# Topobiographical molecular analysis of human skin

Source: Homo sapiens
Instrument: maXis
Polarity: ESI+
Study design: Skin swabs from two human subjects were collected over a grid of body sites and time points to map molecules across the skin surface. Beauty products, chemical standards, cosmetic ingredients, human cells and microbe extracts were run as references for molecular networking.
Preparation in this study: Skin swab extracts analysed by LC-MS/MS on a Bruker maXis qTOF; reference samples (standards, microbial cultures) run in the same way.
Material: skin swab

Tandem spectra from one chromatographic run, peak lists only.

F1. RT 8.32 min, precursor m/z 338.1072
> 50 %: 338.107
15–50 %: 133.086 189.010 244.280 256.272 266.100 271.010

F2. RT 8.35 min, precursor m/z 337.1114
> 50 %: 285.186 335.087 335.176 335.222

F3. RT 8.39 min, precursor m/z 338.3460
> 50 %: 338.342
15–50 %: 114.091 128.106 149.136 151.110 177.087 184.173 195.179 205.195 268.257 296.328 303.306 321.310 322.315

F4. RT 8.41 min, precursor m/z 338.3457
> 50 %: 321.316
15–50 %: 107.091 134.996 135.115 149.132 154.133 184.894 196.208 198.185 217.035 226.222 247.234 255.934 336.205

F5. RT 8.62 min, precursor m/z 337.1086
> 50 %: 337.105
≤ 15 %: 107.967 150.063 184.889 190.911 299.953 308.896 335.183 335.217

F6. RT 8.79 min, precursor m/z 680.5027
> 50 %: 383.137 663.450
15–50 %: 327.078 337.107 365.136 366.144 383.323 384.141 439.206 440.206 495.269
≤ 15 %: 147.123 496.260 664.457

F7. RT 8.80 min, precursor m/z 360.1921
> 50 %: 163.076
15–50 %: 105.032
≤ 15 %: 107.965 147.918 164.080 344.092

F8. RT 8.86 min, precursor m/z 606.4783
> 50 %: 115.112 597.956 598.958
15–50 %: 115.080 117.092 173.152 262.216 279.072 327.774 553.974 598.460 600.423 601.020 601.437

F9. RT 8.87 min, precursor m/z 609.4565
> 50 %: 598.459 606.462 606.967 607.469
15–50 %: 117.089 173.159 270.732 272.203 272.704 388.282 454.860 568.632 600.432 600.961

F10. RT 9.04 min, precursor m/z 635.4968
> 50 %: 635.491
15–50 %: 626.973
≤ 15 %: 115.114 117.091 173.154 184.889 218.144 282.296 284.267 513.367 627.478 627.979 632.584 633.556

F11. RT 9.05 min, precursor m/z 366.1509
> 50 %: 127.075 151.093 243.099 283.141 347.290 364.253

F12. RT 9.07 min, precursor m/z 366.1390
> 50 %: 366.136
≤ 15 %: 129.987 224.142 233.079 243.096 283.188 309.165 347.319

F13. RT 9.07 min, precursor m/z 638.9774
> 50 %: 635.489 635.988
15–50 %: 115.115 173.155 231.192 356.783 503.369 626.975 627.470 629.461 636.491 636.986
≤ 15 %: 117.088 261.206

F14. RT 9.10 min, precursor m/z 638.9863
> 50 %: 627.474 635.490 635.995
15–50 %: 115.112 173.153 225.161 233.179 291.220 311.715 328.269 626.988 629.451 636.483 636.995

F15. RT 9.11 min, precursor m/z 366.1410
> 50 %: 366.138
15–50 %: 347.308
≤ 15 %: 131.071 243.100 244.099

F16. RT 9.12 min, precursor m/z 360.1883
> 50 %: 163.075
15–50 %: 105.033 164.077
≤ 15 %: 107.968 253.222

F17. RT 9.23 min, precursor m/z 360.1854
> 50 %: 163.075
15–50 %: 105.035
≤ 15 %: 107.969 164.079

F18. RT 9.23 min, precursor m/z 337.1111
> 50 %: 337.106
≤ 15 %: 285.146 335.180

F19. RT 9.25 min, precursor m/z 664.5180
> 50 %: 664.512
15–50 %: 115.112 175.134 655.997 656.505 656.994 661.450 661.539 661.861 662.536
≤ 15 %: 265.151 327.761 548.322 662.439

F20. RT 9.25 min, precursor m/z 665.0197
> 50 %: 665.013
15–50 %: 655.991 656.499 657.002
≤ 15 %: 115.111 173.158 174.161 231.193 241.198 384.319 661.530 662.557 663.413 663.510

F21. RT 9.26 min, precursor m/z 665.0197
> 50 %: 665.015
15–50 %: 173.155 656.502 662.537 663.492
≤ 15 %: 115.111 117.090 328.268 383.321 607.393 647.642 655.993 657.009 661.539

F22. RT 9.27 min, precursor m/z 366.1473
> 50 %: 151.098 184.892 197.972 243.101 324.315 357.948
15–50 %: 129.987 141.109 244.102

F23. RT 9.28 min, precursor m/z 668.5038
> 50 %: 666.991
15–50 %: 665.013 665.510 666.031
≤ 15 %: 173.154 214.154 241.201 506.847 656.984 658.483 664.511 665.651 666.457 666.521

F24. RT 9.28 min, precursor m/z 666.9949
> 50 %: 664.511 665.011
15–50 %: 173.153 655.995
≤ 15 %: 117.091 176.144 231.197 232.897 269.714 327.783 356.782 656.501 658.478 658.973

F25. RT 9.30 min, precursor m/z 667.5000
> 50 %: 664.508 665.009 665.515
15–50 %: 115.112 174.156 227.207 387.268 655.992 656.499 657.001 659.984 663.828 664.431 664.649

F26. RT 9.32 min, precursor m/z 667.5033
> 50 %: 664.504 665.015
15–50 %: 115.111 665.514
≤ 15 %: 118.096 173.154 243.951 283.118 298.744 331.233 446.327 655.999 657.496 658.974

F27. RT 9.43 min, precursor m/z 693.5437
> 50 %: 173.152 233.174 283.267 685.008 691.526
15–50 %: 203.167 235.196 262.260 280.132 280.266 425.329 646.623 685.514 685.553

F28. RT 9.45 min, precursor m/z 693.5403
> 50 %: 693.533
15–50 %: 685.018
≤ 15 %: 115.112 173.154 251.151 316.210 423.271 649.117 685.509 686.017 689.579 690.633 691.518 691.632

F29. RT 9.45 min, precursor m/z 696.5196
> 50 %: 693.530 694.034
15–50 %: 117.089 233.177 685.519 694.537 696.512
≤ 15 %: 157.117 163.142 173.156 264.260 453.360 567.339 685.085

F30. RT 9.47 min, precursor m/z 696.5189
> 50 %: 693.531 694.032 696.515
15–50 %: 117.091 173.153 694.534
≤ 15 %: 115.111 214.158 231.195 291.220 654.609 685.008 685.512 694.631

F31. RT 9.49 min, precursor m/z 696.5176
> 50 %: 693.532 694.030 694.532 696.511
15–50 %: 173.152
≤ 15 %: 115.109 117.090 231.200 233.176 425.337 685.016 685.519 686.033 693.458

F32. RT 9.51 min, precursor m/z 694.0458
> 50 %: 115.114 117.092 173.152 214.154 233.181 255.225 283.260 427.297 601.425 677.601 685.021 685.525 691.628 692.522

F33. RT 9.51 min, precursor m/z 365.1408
> 50 %: 365.137
≤ 15 %: 107.967 151.100 158.963 319.276 319.311 347.309 349.301 363.187

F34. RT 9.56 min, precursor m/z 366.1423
> 50 %: 107.074 133.091 142.112 179.096 243.101 260.236

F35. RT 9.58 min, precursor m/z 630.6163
> 50 %: 283.263 284.266
15–50 %: 255.230 256.233
≤ 15 %: 96.092 113.098 264.329 280.268 299.678 311.293 312.309 394.419 613.587 614.573

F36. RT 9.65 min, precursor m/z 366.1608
> 50 %: 112.088 141.112 147.116 243.094 319.294 331.277

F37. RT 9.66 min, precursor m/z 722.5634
> 50 %: 722.554
15–50 %: 173.152 283.275
≤ 15 %: 107.967 117.090 175.132 234.179 279.165 327.762 719.608 719.656 720.555 720.652 721.029

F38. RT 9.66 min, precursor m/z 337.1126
> 50 %: 151.112 207.137 335.181

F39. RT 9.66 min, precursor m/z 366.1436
> 50 %: 129.985 158.966 243.103 310.169

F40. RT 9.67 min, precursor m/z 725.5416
> 50 %: 722.552 723.054 725.533
15–50 %: 115.114 173.152 714.526 723.554
≤ 15 %: 117.089 175.128 298.729 443.841 706.713 715.048 722.326

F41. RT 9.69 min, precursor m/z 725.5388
> 50 %: 722.553 723.053 725.534
15–50 %: 115.111 723.554
≤ 15 %: 117.091 173.152 175.140 231.193 714.055 714.546 717.015 721.862 723.142

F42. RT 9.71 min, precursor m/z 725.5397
> 50 %: 722.553 723.054 723.556 725.533
≤ 15 %: 115.114 117.087 173.153 270.220 301.226 368.760 405.325 705.506 715.041 721.461

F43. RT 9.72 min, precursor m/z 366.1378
> 50 %: 366.142
15–50 %: 105.035 113.134 129.990 151.095 211.146 235.236 299.197

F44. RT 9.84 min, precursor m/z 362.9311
> 50 %: 163.075 226.953
15–50 %: 105.033 158.965 164.078 227.965 239.235 242.846 243.100
≤ 15 %: 90.979 106.039

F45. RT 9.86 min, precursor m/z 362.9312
> 50 %: 163.075
15–50 %: 105.035 125.941 129.073 149.069 158.962 164.080 165.085 190.925 276.874 323.163 361.144
≤ 15 %: 226.949

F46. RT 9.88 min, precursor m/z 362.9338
> 50 %: 163.073 164.079 226.952
15–50 %: 105.032 140.077 158.961 161.097 243.094 279.234
